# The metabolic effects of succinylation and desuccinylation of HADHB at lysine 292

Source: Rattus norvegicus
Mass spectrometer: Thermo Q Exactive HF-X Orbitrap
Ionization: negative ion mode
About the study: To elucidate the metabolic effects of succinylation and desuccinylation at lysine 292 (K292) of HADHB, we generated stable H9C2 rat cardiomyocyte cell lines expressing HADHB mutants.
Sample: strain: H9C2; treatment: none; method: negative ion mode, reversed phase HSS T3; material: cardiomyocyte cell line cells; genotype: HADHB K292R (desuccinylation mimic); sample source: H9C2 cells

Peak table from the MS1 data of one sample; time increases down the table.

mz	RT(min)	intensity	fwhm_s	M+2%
155.8650	8.93	5.7e5	4	-
199.9622	8.93	5.3e5	6	-
232.8690	8.93	4.3e5	5	-
157.8624	8.93	4.1e5	11	-
294.4806	8.94	4.0e6	19	-
274.4724	8.94	8.9e5	7	-
115.9196	8.94	6.2e5	6	-
161.9129	8.94	5.7e5	9	-
100.9248	8.94	4.8e5	13	-
216.8532	8.95	1.8e6	6	-
529.9472	8.95	1.4e6	22	-
294.9808	8.95	6.9e5	17	-
196.8939	8.96	3.0e6	29	-
524.9287	8.96	2.5e6	28	-
140.9941	8.96	1.8e6	35	-
563.9489	8.96	6.8e5	25	-
236.8876	8.96	6.3e5	24	-
181.9466	8.96	5.7e5	16	-
332.8991	8.98	1.3e6	23	-
255.0285	8.98	6.5e5	25	-
227.9303	8.98	4.8e5	19	-
330.4449	8.98	4.6e5	7	-
282.9659	8.99	3.2e6	24	-
273.4742	8.99	2.3e6	20	-
290.9330	8.99	7.5e5	25	-
156.9245	8.99	6.7e5	23	-
159.9645	9.00	4.1e5	6	-
242.2204	9.00	4.0e5	7	-
173.1174	9.01	4.4e5	9	-
211.9046	9.03	1.3e6	16	-
313.4571	9.03	1.1e6	24	-
159.8778	9.03	7.5e5	15	-
213.0172	9.03	5.6e5	34	-
224.8388	9.03	5.3e5	21	-
366.9236	9.03	5.0e5	30	-
267.2325	9.03	4.5e5	4	-
235.9495	9.04	1.3e6	17	-
406.9359	9.04	1.0e6	26	-
96.9624	9.04	6.8e5	11	-
382.8909	9.04	4.8e5	5	-
200.9541	9.04	4.7e5	15	-
122.8929	9.04	4.5e5	16	-
164.9400	9.04	4.1e5	16	-
230.8680	9.05	9.5e5	28	-
506.9174	9.05	7.6e5	18	-
191.8545	9.05	4.2e5	19	-
162.0480	9.05	4.0e5	26	-
187.8598	9.06	3.6e6	24	-
214.8796	9.06	1.6e6	10	-
116.9368	9.06	9.0e5	3	-
301.9433	9.06	7.9e5	13	-
208.9138	9.06	5.9e5	34	-
312.4641	9.06	5.1e5	15	-
144.0291	9.06	4.7e5	10	-
200.1733	9.06	4.3e5	22	-
404.8294	9.06	4.2e5	20	-
164.8949	9.06	4.1e5	7	-
213.9021	9.08	5.3e5	15	-
161.8746	9.08	4.8e5	28	-
142.9896	9.08	4.6e5	28	-
238.9243	9.08	4.6e5	11	-
182.0126	9.08	4.4e5	12	-
155.0263	9.08	4.0e5	4	-
340.4176	9.08	4.0e5	13	-
189.8573	9.09	2.4e6	22	-
116.9174	9.09	8.9e5	5	-
261.9612	9.10	2.4e6	22	-
138.9978	9.10	1.4e6	46	-
292.9137	9.10	1.4e6	34	-
340.8807	9.10	5.8e5	23	-
216.9764	9.10	4.6e5	14	-
108.9009	9.10	4.4e5	22	-
283.4690	9.10	4.0e5	9	-
116.9371	9.11	1.0e6	17	-
382.5501	9.11	6.2e5	7	-
159.9644	9.13	4.5e5	13	-
308.9575	9.14	2.4e6	45	-
310.8344	9.14	9.4e5	24	-
100.0391	9.14	4.1e5	4	-
289.0096	9.16	1.2e6	20	-
268.8685	9.16	6.1e5	34	-
627.9199	9.16	5.7e5	8	-
579.0243	9.18	4.3e5	19	-
336.8947	9.18	4.0e5	14	-
410.5629	9.18	4.0e5	10	-
576.9062	9.20	6.8e5	12	-
141.0092	9.20	4.1e5	16	-
160.1412	9.21	1.2e6	56	-
96.9624	9.28	7.4e5	13	-
252.4900	9.29	1.2e6	36	-
309.4578	9.33	5.8e5	35	-
346.8421	9.34	4.2e5	16	-
96.9767	9.35	8.0e5	4	-
126.0299	9.35	4.7e5	7	-
271.9398	9.36	6.9e5	29	-
154.9740	9.38	6.0e5	58	-
174.0399	9.38	5.6e5	6	-
165.0181	9.39	1.4e6	4	-
96.9757	9.44	9.7e5	58	-
96.9771	9.44	8.9e5	2	-
170.0445	9.44	4.0e5	7	-
119.0381	9.45	4.3e5	4	-
106.0398	9.49	2.9e6	11	-
134.0349	9.59	4.3e5	17	-
91.0290	9.63	5.4e5	13	-
240.4842	9.68	4.2e5	26	-
121.0384	9.76	5.8e5	61	-
